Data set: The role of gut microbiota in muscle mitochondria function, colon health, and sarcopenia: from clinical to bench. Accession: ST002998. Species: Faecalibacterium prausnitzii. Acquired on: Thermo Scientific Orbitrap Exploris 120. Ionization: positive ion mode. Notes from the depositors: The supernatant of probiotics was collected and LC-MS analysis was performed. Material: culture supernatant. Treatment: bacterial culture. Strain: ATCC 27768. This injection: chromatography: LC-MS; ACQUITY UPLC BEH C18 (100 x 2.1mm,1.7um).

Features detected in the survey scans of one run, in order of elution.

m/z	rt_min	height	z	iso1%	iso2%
312.1	0.24	2.0e5	-	-	-
536.2	0.28	2.6e6	1	46	-
628.2	0.28	2.3e6	1	64	-
610.2	0.28	2.3e6	1	55	-
702.2	0.28	2.2e6	-	-	-
776.2	0.28	2.0e6	-	-	-
703.2	0.28	1.8e6	1	62	-
162.1	0.28	1.7e6	-	-	-
736.5	0.28	1.6e6	1	57	-
850.2	0.28	1.3e6	1	76	-
684.2	0.28	1.3e6	1	61	-
371.1	0.28	1.2e6	-	-	-
778.2	0.28	1.0e6	-	-	-
242.0	0.28	8.9e5	-	-	-
612.2	0.28	8.2e5	1	44	-
924.3	0.28	7.5e5	-	-	-
925.3	0.28	7.1e5	1	84	-
1000.3	0.28	3.5e5	1	69	-
998.3	0.28	3.4e5	-	-	-
406.2	0.29	3.3e6	-	-	-
322.2	0.29	3.1e6	1	16	-
680.5	0.29	2.7e6	1	46	-
708.5	0.29	2.6e6	1	46	-
301.2	0.29	2.6e6	1	16	-
318.2	0.29	2.4e6	1	15	-
241.1	0.29	2.2e6	-	-	-
305.2	0.29	1.9e6	1	25	-
346.2	0.29	1.8e6	1	21	-
434.3	0.29	1.6e6	1	27	-
418.2	0.29	1.4e6	-	-	-
554.2	0.29	1.4e6	-	-	-
255.1	0.29	1.2e6	1	30	-
446.3	0.29	7.8e5	-	-	-
357.2	0.29	5.9e5	-	-	-
334.2	0.29	5.1e5	-	-	-
758.2	0.29	4.7e5	1	74	-
556.2	0.29	4.6e5	-	-	-
445.1	0.29	3.7e5	-	-	-
410.3	0.29	3.4e5	-	-	-
760.2	0.29	3.0e5	-	-	-
401.2	0.29	2.9e5	-	-	-
374.3	0.29	2.9e5	-	-	-
352.3	0.30	3.4e6	-	-	-
421.3	0.30	3.1e6	-	-	-
339.3	0.30	2.7e6	1	17	6
376.3	0.30	2.5e6	1	23	-
282.3	0.30	2.4e6	-	-	-
209.2	0.30	2.1e6	-	-	-
242.2	0.30	1.5e6	-	-	-
431.4	0.30	1.4e6	-	-	-
449.3	0.30	1.4e6	1	34	-
502.3	0.30	1.3e6	1	31	-
173.1	0.30	1.1e6	-	-	-
395.4	0.30	1.0e6	1	22	-
485.3	0.30	9.9e5	-	-	-
266.2	0.30	9.3e5	-	-	-
275.1	0.30	8.8e5	1	23	-
307.1	0.30	7.5e5	-	-	-
676.6	0.30	7.4e5	-	-	-
250.2	0.30	7.4e5	-	-	-
254.2	0.30	6.2e5	-	-	-
408.3	0.30	5.9e5	-	-	-
530.3	0.30	5.5e5	1	25	-
264.2	0.30	3.7e5	-	-	-
289.2	0.30	2.9e5	-	-	-
329.2	0.30	2.8e5	-	-	-
336.3	0.31	2.4e6	1	6	-
291.2	0.31	2.0e6	1	16	20
296.3	0.31	1.9e6	1	19	-
235.2	0.31	1.8e6	-	-	-
233.2	0.31	1.7e6	1	18	-
188.2	0.31	1.1e6	-	-	-
277.2	0.31	1.0e6	-	-	-
308.2	0.31	1.0e6	-	-	-
298.3	0.31	7.6e5	-	-	-
280.2	0.31	7.5e5	-	-	-
366.3	0.31	6.5e5	-	-	-
249.2	0.31	5.8e5	-	-	-
399.4	0.31	4.7e5	-	-	-
278.2	0.31	4.5e5	-	-	-
101.1	0.31	3.9e5	-	-	-
424.3	0.31	3.8e5	-	-	-
326.2	0.31	3.5e5	-	-	-
87.1	0.31	2.2e5	-	-	-
415.2	0.32	3.4e6	-	-	-
460.3	0.32	3.2e6	1	31	-
265.2	0.32	2.9e6	-	-	-
207.2	0.32	2.7e6	-	-	-
404.2	0.32	2.5e6	1	20	-
198.2	0.32	1.7e6	-	-	-
279.2	0.32	1.5e6	-	-	-
157.1	0.32	1.2e6	-	-	-
294.2	0.32	1.1e6	-	-	-
491.5	0.32	1.0e6	1	31	-
224.1	0.32	9.2e5	-	-	-
263.2	0.32	8.0e5	-	-	-
317.1	0.32	6.3e5	-	-	-
236.1	0.32	6.1e5	-	-	-
324.3	0.32	5.9e5	-	-	-
268.2	0.32	5.4e5	-	-	-
382.3	0.32	4.0e5	-	-	-
150.1	0.32	3.6e5	-	-	-
164.1	0.32	3.6e5	-	-	-
488.3	0.32	3.3e5	-	-	-
264.1	0.32	3.1e5	-	-	-
526.4	0.32	1.9e5	-	-	-
122.1	0.33	3.3e6	-	-	-
384.3	0.33	3.1e6	1	5	5
171.1	0.33	3.1e6	-	-	-
208.1	0.33	2.8e6	-	-	-
511.3	0.33	2.8e6	1	23	-
213.1	0.33	2.6e6	1	10	-
342.2	0.33	2.0e6	-	-	-
189.1	0.33	1.9e6	1	13	-
146.1	0.33	1.6e6	-	-	-
147.1	0.33	1.5e6	-	-	-
161.1	0.33	1.5e6	-	-	-
193.1	0.33	1.5e6	-	-	-
240.1	0.33	1.5e6	-	-	-
217.1	0.33	1.4e6	-	-	-
367.3	0.33	1.4e6	1	25	-
273.2	0.33	1.3e6	-	-	-
391.2	0.33	1.3e6	-	-	-
281.2	0.33	1.2e6	-	-	-
326.3	0.33	1.1e6	-	-	-
730.6	0.33	1.1e6	1	42	-
203.1	0.33	1.1e6	-	-	-
419.2	0.33	1.1e6	1	20	-
200.2	0.33	1.0e6	-	-	-
231.1	0.33	1.0e6	1	25	-
681.5	0.33	9.4e5	1	28	-
215.1	0.33	9.2e5	-	-	-
758.6	0.33	8.9e5	1	46	-
187.1	0.33	8.9e5	-	-	-
172.1	0.33	8.7e5	-	-	-
437.4	0.33	8.5e5	1	28	-
288.3	0.33	8.4e5	-	-	-
174.1	0.33	8.4e5	-	-	-
335.2	0.33	7.8e5	-	-	-
186.1	0.33	7.5e5	-	-	-
692.5	0.33	7.3e5	1	29	-
370.3	0.33	6.8e5	-	-	-
201.1	0.33	6.7e5	1	24	-
313.3	0.33	6.6e5	-	-	-
316.2	0.33	6.5e5	-	-	-
390.2	0.33	6.5e5	-	-	-
704.6	0.33	6.3e5	-	-	-
637.5	0.33	6.1e5	-	-	-
660.0	0.33	6.1e5	-	-	-
142.1	0.33	6.0e5	1	17	-
117.1	0.33	6.0e5	-	-	-
259.1	0.33	5.9e5	-	-	-
133.1	0.33	5.6e5	-	-	-
216.1	0.33	5.1e5	-	-	-
248.1	0.33	5.1e5	-	-	-
648.5	0.33	4.9e5	-	-	-
243.1	0.33	4.5e5	-	-	-
185.1	0.33	4.5e5	-	-	-
725.5	0.33	4.5e5	-	-	-
702.5	0.33	4.3e5	-	-	-
718.5	0.33	4.3e5	-	-	-
464.2	0.33	4.2e5	1	33	-
436.3	0.33	4.0e5	-	-	-
283.1	0.33	3.9e5	-	-	-
363.2	0.33	3.9e5	-	-	-
720.5	0.33	3.9e5	-	-	-
325.2	0.33	3.8e5	-	-	-
732.6	0.33	3.8e5	-	-	-
746.6	0.33	3.7e5	-	-	-
850.7	0.33	3.2e5	-	-	-
570.2	0.33	3.1e5	-	-	-
659.5	0.33	3.1e5	-	-	-
286.1	0.33	3.1e5	-	-	-
358.2	0.33	3.0e5	-	-	-
412.3	0.33	2.9e5	-	-	-
557.3	0.33	2.5e5	-	-	-
674.5	0.33	2.5e5	-	-	-
848.7	0.33	2.4e5	-	-	-
360.2	0.33	2.3e5	-	-	-
260.1	0.33	1.9e5	-	-	-
167.1	0.34	3.3e6	-	-	-
274.3	0.34	2.9e6	-	-	-
343.1	0.34	2.7e6	1	15	-
394.3	0.34	1.8e6	-	-	-
422.3	0.34	1.8e6	1	23	-
229.1	0.34	1.8e6	-	-	-
223.2	0.34	1.7e6	-	-	-
287.2	0.34	1.4e6	-	-	-
199.1	0.34	1.2e6	-	-	-
194.1	0.34	1.0e6	-	-	-
407.2	0.34	9.3e5	-	-	-
256.1	0.34	5.2e5	-	-	-
735.5	0.34	3.1e5	-	-	-
617.3	0.34	3.0e5	-	-	-
267.2	0.34	3.0e5	-	-	-
359.1	0.34	2.6e5	-	-	-
551.3	0.34	2.6e5	1	33	-
487.3	0.34	2.5e5	-	-	-
321.2	0.36	2.9e6	-	-	-
303.1	0.36	1.9e6	1	29	-
